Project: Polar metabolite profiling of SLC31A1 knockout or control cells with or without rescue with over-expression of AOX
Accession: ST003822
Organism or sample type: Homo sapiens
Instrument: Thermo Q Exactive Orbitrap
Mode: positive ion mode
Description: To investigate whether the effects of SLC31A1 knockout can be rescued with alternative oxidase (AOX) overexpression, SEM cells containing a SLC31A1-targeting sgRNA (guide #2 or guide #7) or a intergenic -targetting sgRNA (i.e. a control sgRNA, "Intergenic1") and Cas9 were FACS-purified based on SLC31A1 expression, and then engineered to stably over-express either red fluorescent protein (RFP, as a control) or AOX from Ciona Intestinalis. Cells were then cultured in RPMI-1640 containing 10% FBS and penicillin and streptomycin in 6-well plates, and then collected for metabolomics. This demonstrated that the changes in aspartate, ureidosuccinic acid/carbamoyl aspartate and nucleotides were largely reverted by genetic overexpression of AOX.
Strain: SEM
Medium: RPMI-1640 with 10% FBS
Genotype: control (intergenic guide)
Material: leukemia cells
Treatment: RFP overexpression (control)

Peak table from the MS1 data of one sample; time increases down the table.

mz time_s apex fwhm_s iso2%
482.150 625 3.7e4 15 -
358.075 625 3.2e4 12 -
210.197 625 2.9e4 8 -
369.053 626 7.0e4 14 -
245.027 626 5.6e4 12 -
304.102 626 5.0e4 12 -
494.112 626 4.8e4 11 -
489.085 628 1.3e5 15 -
184.067 628 1.0e5 20 -
618.146 628 6.6e4 17 -
75.055 628 4.1e4 27 -
285.094 628 4.0e4 14 -
193.143 628 3.2e4 23 -
223.075 630 3.4e5 14 -
317.047 630 1.6e5 30 -
424.108 630 1.1e5 76 -
540.157 630 5.6e4 26 -
322.112 630 5.1e4 14 -
453.086 630 5.1e4 41 -
281.027 630 4.9e4 11 -
429.061 630 4.3e4 27 -
487.107 630 3.7e4 9 -
245.076 630 3.2e4 9 -
485.132 630 3.1e4 9 -
273.072 630 3.0e4 6 -
289.054 631 2.2e5 52 -
345.042 631 2.2e5 15 -
184.049 631 1.9e5 15 -
370.133 631 1.8e5 12 -
431.078 631 1.8e5 40 -
408.112 631 1.5e5 59 -
363.032 631 8.2e4 17 -
318.081 631 7.3e4 32 -
378.102 631 7.1e4 74 -
232.043 631 6.2e4 21 -
545.112 631 4.7e4 15 -
314.087 631 4.6e4 11 -
383.129 631 3.6e4 9 -
382.096 631 3.4e4 20 -
387.053 631 2.9e4 15 -
